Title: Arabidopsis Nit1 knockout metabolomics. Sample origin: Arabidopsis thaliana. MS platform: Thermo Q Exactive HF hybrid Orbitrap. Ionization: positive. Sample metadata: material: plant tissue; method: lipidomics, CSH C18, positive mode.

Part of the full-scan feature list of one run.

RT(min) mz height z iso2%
3.39 432.3325 5.2e5 - -
3.40 876.5737 1.2e6 1 17
3.40 828.5759 5.6e5 1 -
3.41 814.5602 1.6e6 1 19
3.41 840.5398 9.1e5 1 14
3.41 256.2275 8.9e5 - -
3.41 336.2325 1.0e6 - -
3.41 214.0742 5.1e5 - -
3.41 851.4703 5.0e5 - -
3.42 830.5097 8.4e5 1 -
3.42 312.3264 7.1e5 - -
3.42 659.4825 5.3e5 2 -
3.43 772.5497 3.4e6 1 12
3.43 411.7863 1.8e6 2 -
3.43 462.3433 1.2e6 - -
3.43 434.8066 1.1e6 2 -
3.43 924.5947 6.3e5 1 -
3.43 678.4937 5.4e5 - -
3.44 442.8045 1.4e6 2 -
3.44 206.0896 8.3e5 - -
3.44 605.4791 5.7e5 - -
3.44 730.4671 5.7e5 - -
3.44 533.4146 4.3e6 1 -
3.44 137.8536 3.8e6 - -
3.44 459.3624 3.5e6 1 -
3.44 850.5960 3.3e6 1 19
3.44 784.5580 2.7e6 1 -
3.44 137.8570 2.7e6 - -
3.44 822.5656 2.5e6 1 -
3.44 138.1044 1.6e6 - -
3.44 550.4137 1.4e6 - -
3.44 138.1078 1.1e6 - -
3.44 587.4672 1.1e6 - -
3.44 471.3628 9.4e5 - -
3.44 321.2577 7.7e5 - -
3.44 430.3197 7.3e5 - -
3.44 135.1169 7.0e5 - -
3.44 333.2581 6.5e5 - -
3.44 133.1012 6.1e5 - -
3.44 615.4572 6.0e5 2 -
3.44 193.1588 5.9e5 - -
3.44 495.3616 4.7e5 - -
3.44 219.1744 4.6e5 - -
3.45 167.0340 2.7e6 1 -
3.45 492.4049 2.7e6 1 -
3.45 424.7940 2.7e6 2 -
3.45 345.2580 2.6e6 1 -
3.45 788.5449 2.4e6 1 12
3.45 307.2423 2.3e6 1 -
3.45 549.4106 2.3e6 - -
3.45 875.6317 1.9e6 2 -
3.45 209.0811 1.8e6 - -
3.45 627.4776 1.6e6 1 -
3.45 121.0285 1.5e6 - -
3.45 429.3158 1.5e6 - -
3.45 261.1488 1.5e6 - -
3.45 797.5531 1.3e6 - -
3.45 435.3223 1.3e6 1 -
3.45 175.1483 1.3e6 - -
3.45 1119.8549 1.2e6 1 -
3.45 128.0622 1.1e6 - -
3.45 191.0705 1.0e6 - -
3.45 145.1013 7.7e5 - -
3.45 803.5443 7.5e5 - -
3.45 464.3735 7.1e5 - -
3.45 267.2109 6.9e5 - -
3.45 459.3221 6.8e5 - -
3.45 823.5205 6.3e5 - -
3.45 141.0700 5.7e5 - -
3.45 179.0856 5.3e5 - -
3.46 591.4176 4.3e6 2 -
3.46 834.5265 2.7e6 1 19
3.46 593.4428 7.0e5 - -
3.46 406.7756 6.5e5 - -
3.46 258.0978 5.0e5 - -
3.46 1160.8485 5.0e5 - -
3.46 794.5334 2.3e6 1 -
3.46 341.2845 1.1e6 - -
3.46 792.5168 5.8e5 - -
3.46 953.5818 4.7e5 - -
3.46 862.5592 4.6e5 - -
3.47 394.3019 3.3e6 - -
3.47 770.5337 2.7e6 1 -
3.47 241.1799 1.7e6 - -
3.47 472.4367 1.2e6 1 -
3.47 571.4292 9.8e5 2 -
3.47 350.2546 9.3e5 - -
3.47 787.4985 8.9e5 - -
3.47 724.4916 8.2e5 1 -
3.47 884.4651 6.6e5 - -
3.47 444.4051 6.0e5 - -
3.47 228.1051 6.0e5 - -
3.47 644.4289 5.7e5 - -
3.47 409.2722 5.4e5 - -
3.48 798.5630 2.4e6 1 -
3.48 354.3369 5.6e5 - -
3.49 826.5641 6.8e5 - -
3.49 614.4923 5.8e5 - -
3.49 824.5421 5.3e5 1 -
3.49 848.5810 4.7e6 1 -
3.49 855.5029 3.3e6 - -
3.49 782.5412 2.1e6 1 -
3.49 550.4172 1.4e6 - -
3.49 774.5281 1.1e6 1 24
3.49 568.2293 7.7e5 - -
3.49 762.5173 7.7e5 1 -
3.49 214.1272 6.2e5 - -
3.49 587.4378 6.1e5 - -
3.49 613.4834 5.9e5 - -
3.49 348.3265 5.5e5 - -
3.49 837.5860 5.1e5 - -
3.49 884.5553 5.0e5 1 -
3.49 756.5167 4.4e5 - -
3.50 796.5496 4.4e6 1 -
3.50 861.4803 4.4e6 1 20
3.50 443.3886 3.7e6 1 -
3.50 806.5350 2.8e6 - -
3.50 468.4415 2.4e6 1 -
3.50 421.7812 1.4e6 2 -
3.50 413.7836 1.3e6 2 -
3.50 584.4216 1.3e6 - -
3.50 754.5026 1.3e6 - -
3.50 877.4867 1.2e6 1 -
3.50 712.4920 1.2e6 1 -
3.50 780.5191 1.1e6 1 -
3.50 527.4035 1.1e6 2 -
3.50 746.4972 8.0e5 - -
3.50 816.5374 7.6e5 1 15
3.50 200.0739 7.0e5 - -
3.50 425.3784 6.8e5 - -
3.50 381.3521 6.2e5 - -
3.50 486.4314 6.1e5 - -
3.50 181.1224 5.9e5 - -
3.50 441.7966 5.2e5 2 -
3.50 746.5347 4.7e5 - -
3.51 774.5651 4.0e6 1 -
3.51 298.3108 2.3e6 1 -
3.51 688.5007 1.1e6 1 -
3.51 393.2908 6.9e5 - -
3.51 214.0742 5.4e5 - -
3.51 782.4989 3.3e6 1 11
3.51 557.4206 2.5e6 1 -
3.51 593.4573 1.5e6 - -
3.51 764.5328 1.4e6 1 -
3.51 335.2584 9.3e5 - -
3.51 306.2794 6.7e5 - -
3.51 693.4556 6.6e5 1 -
3.51 720.4981 6.3e5 - -
3.51 370.3317 6.1e5 - -
3.51 538.4324 4.8e5 - -
3.51 505.3896 4.7e5 2 -
3.51 307.2272 4.7e5 - -
3.51 429.7966 4.4e5 - -
3.52 760.4895 3.2e6 1 11
3.52 832.5708 1.6e6 1 -
3.52 807.5376 1.3e6 - -
3.52 836.5831 1.1e6 - -
3.52 403.7705 9.7e5 2 -
3.52 787.4529 8.6e5 1 -
3.52 337.2741 8.6e5 - -
3.52 304.2637 6.0e5 - -
3.52 757.4301 5.0e5 - -
3.52 755.5362 4.9e5 - -
3.53 415.3574 4.2e6 1 6
3.54 312.3264 3.0e6 1 -
3.54 368.4254 1.8e6 1 -
3.54 813.5132 1.4e6 1 25
3.54 216.0952 6.3e5 - -
3.54 789.5122 4.9e5 - -
3.54 301.1412 2.8e6 1 -
3.54 413.2665 2.4e6 1 -
3.54 780.4810 5.6e5 1 -
3.55 187.6234 1.3e6 - -
3.55 770.5331 1.1e6 1 -
3.55 409.3791 1.0e6 - -
3.55 479.3733 6.4e5 - -
3.55 800.5806 6.3e5 1 -
3.55 187.8742 6.1e5 - -
3.55 242.1208 5.5e5 - -
3.56 884.6019 3.0e6 1 14
3.56 947.5136 1.2e6 1 -
3.56 772.5491 1.1e6 1 -
3.56 856.6066 9.4e5 1 -
3.56 187.6288 8.9e5 - -
3.56 421.3098 5.0e5 - -
3.57 954.6150 1.3e6 1 -
3.57 232.8804 7.0e5 - -
3.57 685.4427 4.9e5 - -
3.57 231.6419 2.4e6 2 -
3.57 335.2582 1.8e6 1 -
3.57 828.5388 1.6e6 1 12
3.57 307.2271 1.5e6 - -
3.57 231.6493 1.4e6 - -
3.57 231.8925 1.2e6 - -
3.57 567.4414 1.0e6 - -
3.57 953.5969 8.3e5 - -
3.57 816.5391 7.5e5 - -
3.57 231.9000 7.4e5 - -
3.57 747.5049 5.0e5 - -
3.57 841.5439 4.4e5 - -
3.58 408.7733 6.0e5 2 -
3.58 782.5344 5.9e5 1 -
3.59 364.3578 1.5e6 1 -
3.59 800.5443 6.0e5 1 -
3.59 788.5452 5.2e5 - -
3.59 276.2687 4.9e5 - -
3.60 427.3573 4.5e6 1 -
3.60 812.5796 9.4e5 1 -
3.60 415.7991 8.9e5 2 -
3.60 494.3843 7.7e5 1 -
3.60 160.0758 4.6e5 - -
3.60 473.3183 2.6e6 1 -
3.60 812.5055 1.2e6 1 -
3.60 131.1625 1.2e6 - -
3.60 852.5707 5.6e5 - -
3.60 496.4002 5.0e5 1 -
3.60 560.4233 4.8e5 - -
3.60 490.3446 4.7e5 - -
3.61 301.1412 2.8e6 1 -
3.61 413.2665 2.1e6 1 7
3.61 324.3263 1.1e6 1 -
3.61 791.5637 6.8e5 1 -
3.61 776.5230 6.1e5 - -
3.62 597.4132 3.3e6 1 8
3.62 774.5653 3.2e6 1 12
3.62 784.5132 2.6e6 1 17
3.62 592.4578 1.8e6 1 -
3.62 595.4727 1.4e6 1 -
3.62 395.3675 1.4e6 1 -
3.62 789.4692 1.3e6 1 -
3.62 796.5474 9.0e5 1 -
3.62 1171.8365 6.5e5 1 -
3.62 551.3929 5.2e5 1 -
3.63 842.5549 2.0e6 1 13
3.63 845.5027 1.6e6 1 13
3.63 694.5029 9.8e5 1 -
3.63 811.4636 8.5e5 1 -
3.63 840.5448 7.3e5 - -
3.63 567.4204 5.4e5 - -
3.63 864.5364 4.5e5 1 -
3.63 806.5073 2.9e6 1 15
3.63 708.4609 2.0e6 1 -
3.63 856.6070 1.0e6 1 -
3.63 430.8046 9.6e5 2 -
3.64 324.2172 2.3e6 1 -
3.64 617.4421 1.8e6 1 9
3.64 657.4346 1.6e6 1 7
3.64 533.3843 1.2e6 1 -
3.64 422.8068 5.4e5 1 -
3.65 436.3424 2.0e6 - -
3.65 826.5966 1.7e6 1 15
3.65 955.5928 4.8e5 1 -
3.66 762.5164 4.5e6 1 -
3.66 545.4572 2.1e6 1 -
3.66 163.1330 1.6e6 - -
3.66 822.5140 1.5e6 1 -
3.66 827.4692 1.1e6 1 -
3.66 805.4879 7.2e5 - -
3.66 680.5106 5.4e5 1 -
3.66 583.4364 5.3e5 1 -
3.66 214.0777 1.4e6 - -
3.67 394.7759 1.8e6 2 -
3.67 688.4922 1.8e6 1 -
3.67 383.4001 9.9e5 1 -
3.67 794.5328 8.4e5 1 -
3.67 837.4811 4.9e5 1 -
3.67 423.3088 4.4e5 - -
3.68 810.5262 4.4e6 1 14
3.68 770.5337 3.2e6 1 -
3.68 832.5261 3.1e6 1 -
3.68 950.6364 2.3e6 1 -
3.68 776.5235 2.2e6 1 -
3.68 236.1678 2.1e6 - -
3.68 571.4367 1.7e6 1 -
3.68 571.4728 1.6e6 1 -
3.68 848.5306 1.4e6 1 8
3.68 800.5804 1.0e6 1 -
3.68 156.1133 9.3e5 - -
3.68 853.4852 8.7e5 1 -
3.68 382.3798 7.4e5 1 -
3.68 771.4460 6.8e5 - -
3.68 874.5584 5.0e5 1 -
3.68 381.2985 4.4e5 - -
3.69 410.7783 3.1e6 2 -
3.69 432.3836 6.2e5 1 -
3.69 831.5014 5.7e5 - -
3.69 774.5649 4.8e6 1 16
3.69 425.8018 4.1e6 2 -
3.69 952.5995 1.1e6 1 -
3.69 800.5430 9.0e5 1 -
3.69 214.1056 5.1e5 - -
3.70 783.4796 3.4e6 1 13
3.70 778.5234 3.0e6 1 15
3.70 589.4835 2.6e6 1 -
3.70 786.5747 2.6e6 1 -
3.70 957.5559 1.9e6 1 18
3.70 798.5653 1.7e6 1 -
3.70 395.3676 1.7e6 1 -
3.70 890.5891 1.5e6 1 18
3.70 714.5081 1.3e6 1 -
3.70 834.5517 9.8e5 1 36
3.70 845.5037 9.2e5 - -
3.70 796.5477 9.1e5 1 -
3.70 763.4543 7.8e5 1 -
3.70 782.5354 7.7e5 1 -
3.70 806.5331 7.6e5 1 -
3.70 840.5429 7.5e5 1 -
3.70 805.4604 7.5e5 1 -
3.70 824.5804 6.6e5 1 -
3.70 607.4942 5.6e5 - -
3.70 801.4587 4.9e5 1 -
3.70 769.5455 4.4e5 - -
3.70 413.3783 4.4e5 1 -
3.71 758.4985 1.3e6 1 19
3.71 769.4858 1.0e6 1 -
3.71 787.5010 9.9e5 - -
3.71 814.5595 9.6e5 - -
3.71 569.4576 8.1e5 - -
3.71 402.2853 6.5e5 2 -
3.71 824.5416 5.7e5 1 -
3.71 816.5756 5.4e5 - -
3.71 789.5109 4.8e5 1 -
3.71 793.4868 4.6e5 - -
3.71 879.7217 1.7e6 - -
3.71 451.3551 1.1e6 - -
3.71 435.3473 9.6e5 - -
3.71 492.3821 4.6e5 - -
3.72 945.5559 4.2e6 1 15
3.72 409.7811 1.4e6 2 -
3.72 492.4052 5.1e5 - -
3.73 863.4962 2.5e6 1 19
3.73 401.7837 1.7e6 1 -
3.73 885.4776 6.2e5 1 -
3.73 815.5647 4.4e5 - -
3.74 940.6003 3.6e6 1 21
3.74 130.0653 1.2e6 1 -
3.74 505.4009 9.5e5 1 -
3.74 812.5814 7.4e5 - -
3.74 214.0803 1.3e6 - -
3.74 216.0947 9.1e5 - -
3.74 730.5027 8.4e5 1 -
3.74 214.0742 5.5e5 - -
3.76 857.5188 3.4e6 - -
3.76 879.5008 1.9e6 1 16
3.76 533.4148 5.2e5 1 -
3.76 403.3001 4.4e5 - -
3.77 772.5496 3.2e6 1 -
3.77 767.4706 3.2e6 1 -
3.77 404.3737 1.9e6 1 -
3.77 726.5082 1.8e6 1 11
3.77 387.3474 1.5e6 1 -
3.77 389.1347 1.3e6 1 -
3.77 860.6018 1.2e6 1 26
3.77 784.5128 1.2e6 1 -
3.77 613.4264 1.2e6 1 -
3.77 567.4208 1.0e6 - -
3.77 757.5517 9.7e5 1 -
3.77 366.2642 8.2e5 - -
3.77 646.4448 7.7e5 1 -
3.77 595.4726 7.4e5 1 -
3.77 714.5072 7.2e5 1 -
3.77 776.5810 6.4e5 1 -
3.77 667.4326 6.2e5 1 -
3.77 684.4302 4.9e5 1 -
3.77 337.2740 3.5e6 1 -
3.77 404.7784 3.0e6 2 -
3.77 409.3293 2.5e6 1 -
3.77 306.2794 2.5e6 1 -
3.77 722.5133 9.3e5 1 -
3.77 519.4050 8.6e5 1 -
3.77 816.5390 7.6e5 1 20
3.77 848.5408 4.9e5 - -
3.77 789.4699 4.7e5 1 -
3.79 383.3676 3.9e6 1 -
3.79 580.4580 3.7e6 1 9
3.79 1147.8372 6.4e5 1 30
3.79 820.5220 5.4e5 - -
3.79 585.4122 3.0e6 1 7
3.79 559.4365 2.6e6 1 -
3.79 766.5487 1.2e6 1 -
3.79 796.5499 9.0e5 1 -
3.79 759.4450 8.9e5 1 -
3.79 312.3265 6.7e5 - -
3.79 734.4987 5.9e5 1 -
3.79 545.4569 5.6e5 1 -
3.79 489.3942 5.6e5 1 -
3.79 559.4720 5.3e5 1 -
3.79 724.4911 5.0e5 - -
3.79 836.5291 4.9e5 1 -
3.80 957.5560 5.4e5 1 -
3.82 441.2978 3.2e6 1 3
3.82 464.3738 3.2e6 1 6
3.82 301.1411 2.1e6 1 -
3.82 782.4977 1.9e6 1 -
3.82 506.4210 1.3e6 1 -
3.82 413.2665 1.0e6 1 -
3.82 159.0112 5.6e5 - -
3.82 632.3951 5.6e5 1 -
3.82 770.5332 5.2e5 1 -
3.82 804.4807 5.1e5 1 -
